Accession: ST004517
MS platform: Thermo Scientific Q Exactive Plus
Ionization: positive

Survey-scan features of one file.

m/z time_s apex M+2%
127.0502 100 3.2e6 -
176.1282 101 1.8e6 -
277.1395 101 1.2e6 -
187.1553 102 2.0e6 -
253.0931 102 1.6e6 -
505.1786 103 1.4e6 -
182.0673 103 1.0e6 -
279.1010 104 1.1e6 -
467.2247 104 6.6e5 -
203.1391 104 8.8e5 -
318.1660 104 7.2e5 -
240.1806 104 7.1e5 -
88.0758 105 4.3e6 -
190.1075 106 1.6e6 -
114.0914 108 3.6e6 -
151.0966 109 5.0e6 -
196.1544 109 3.2e6 -
168.1232 109 1.5e6 -
165.0759 111 7.4e5 -
182.1025 111 7.1e5 -
210.1337 112 1.0e6 -
327.1664 113 1.9e6 -
254.1607 114 1.8e6 -
247.1472 114 1.3e6 -
274.1762 117 1.3e6 -
113.9637 119 1.4e6 -
318.2024 119 6.6e5 -
275.6578 124 1.2e6 -
269.1420 125 7.5e5 -
114.0914 129 4.6e6 -
115.0390 133 8.7e5 -
87.0443 133 7.7e5 -
127.0754 136 9.2e5 -
100.1120 138 6.0e5 -
247.1289 141 3.6e6 2
251.6291 142 1.5e6 -
113.9637 142 1.5e6 -
431.2135 142 6.3e5 -
301.1506 143 6.8e5 -
304.2230 144 1.0e6 -
